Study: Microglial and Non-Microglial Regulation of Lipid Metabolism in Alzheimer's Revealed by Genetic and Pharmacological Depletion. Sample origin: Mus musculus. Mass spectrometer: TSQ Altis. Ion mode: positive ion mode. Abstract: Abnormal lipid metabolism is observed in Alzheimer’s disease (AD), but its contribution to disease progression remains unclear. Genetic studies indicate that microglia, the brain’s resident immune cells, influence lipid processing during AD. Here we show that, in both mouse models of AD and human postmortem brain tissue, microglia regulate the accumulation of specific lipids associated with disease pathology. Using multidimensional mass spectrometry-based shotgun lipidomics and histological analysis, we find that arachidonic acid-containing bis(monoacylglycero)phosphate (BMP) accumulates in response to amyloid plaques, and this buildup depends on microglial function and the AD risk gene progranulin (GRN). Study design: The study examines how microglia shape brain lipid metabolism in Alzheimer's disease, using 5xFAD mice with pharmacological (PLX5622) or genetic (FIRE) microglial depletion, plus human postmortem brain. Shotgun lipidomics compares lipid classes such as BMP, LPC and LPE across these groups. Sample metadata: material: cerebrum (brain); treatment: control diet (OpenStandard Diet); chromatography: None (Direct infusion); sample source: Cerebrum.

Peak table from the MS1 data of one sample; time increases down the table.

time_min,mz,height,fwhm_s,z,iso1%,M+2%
6.11,872.6,1.3e5,4,-,-,-
6.11,728.6,1.2e5,8,-,-,-
6.12,770.6,8.4e5,3,-,-,-
6.12,823.2,1.3e5,14,-,-,-
6.15,718.6,1.3e5,5,-,-,-
6.16,733.5,4.1e5,5,-,-,-
6.17,637.3,3.6e5,6,1,40,-
6.19,661.0,2.3e5,6,-,-,-
6.19,946.8,1.9e5,4,-,-,-
6.19,660.1,1.7e5,4,-,-,-
6.19,854.6,1.4e5,7,-,-,-
6.19,660.6,1.2e5,5,-,-,-
6.19,729.7,1.2e5,8,-,-,-
6.20,777.4,1.9e5,25,-,-,-
6.23,763.6,4.4e5,3,-,-,-
6.23,746.6,1.8e5,10,-,-,-
6.24,631.3,1.7e5,5,-,-,-
6.24,631.8,1.5e5,6,-,-,-
6.24,939.3,1.2e5,4,1,63,-
6.25,801.5,2.7e5,9,-,-,-
6.25,746.0,1.2e5,21,-,-,-
6.27,693.4,2.8e5,10,-,-,-
6.27,725.0,1.3e5,9,-,-,-
6.29,717.5,2.4e5,2,-,-,-
6.29,716.7,2.1e5,5,-,-,-
6.29,778.1,1.3e5,11,-,-,-
6.29,947.7,1.3e5,6,1,88,-
6.32,731.6,3.2e5,5,1,54,-
6.32,731.1,1.4e5,16,-,-,-
6.32,858.6,1.2e5,10,1,49,-
6.33,747.7,1.3e5,12,-,-,-
6.35,824.6,2.8e5,5,-,-,-
6.35,634.3,1.4e5,4,-,-,-
6.35,802.2,1.3e5,7,-,-,-
6.36,914.9,2.2e5,6,1,65,-
6.36,629.4,1.5e5,20,-,-,-
6.36,629.0,1.2e5,10,-,-,-
6.37,830.6,2.3e5,5,-,-,-
6.37,686.4,2.1e5,5,-,-,-
6.39,779.5,3.9e5,6,-,-,-
6.40,701.5,1.9e5,3,-,-,-
6.41,806.6,6.2e5,6,-,-,-
6.41,805.6,3.4e5,6,-,-,-
6.44,648.2,3.5e5,4,1,28,26
6.45,836.7,5.3e5,2,1,35,-
6.45,758.2,1.4e5,6,-,-,-
6.47,925.7,1.5e5,3,1,53,-
6.47,707.1,1.3e5,6,-,-,-
6.49,619.3,3.5e5,5,1,37,28
6.53,751.5,3.0e5,5,-,-,-
6.55,781.1,2.0e5,3,-,-,-
6.55,777.6,2.0e5,10,-,-,-
6.55,869.6,1.7e5,6,-,-,-
6.55,738.9,1.3e5,5,-,-,-
6.56,956.7,2.9e5,4,1,43,22
6.57,877.5,2.1e5,4,1,47,-
6.59,987.7,1.5e5,3,1,35,-
6.60,801.7,1.3e5,6,-,-,-
6.64,825.4,2.5e5,4,1,66,-
6.64,752.6,2.0e5,39,-,-,-
6.67,804.6,5.0e5,3,-,-,-
6.69,822.6,2.2e5,6,-,-,-
6.69,702.2,2.1e5,7,-,-,-
6.69,823.5,1.9e5,3,-,-,-
6.71,715.9,2.2e5,8,1,66,-
6.71,753.2,1.3e5,6,-,-,-
6.72,724.2,1.9e5,8,-,-,-
6.72,907.7,1.3e5,10,-,-,-
6.73,843.6,2.1e5,4,-,-,-
6.75,870.7,2.1e5,3,1,87,-
6.77,699.4,2.2e5,4,-,-,-
6.80,777.2,1.3e5,9,-,-,-
6.81,778.9,1.4e5,13,-,-,-
6.84,736.5,5.2e5,3,-,-,-
6.87,916.5,1.4e5,4,-,-,-
6.88,806.3,2.0e5,6,-,-,-
6.89,672.4,2.2e5,4,-,-,-
6.91,870.7,1.6e5,4,-,-,-
6.91,674.1,1.5e5,6,-,-,-
6.93,978.7,1.4e5,3,1,73,-
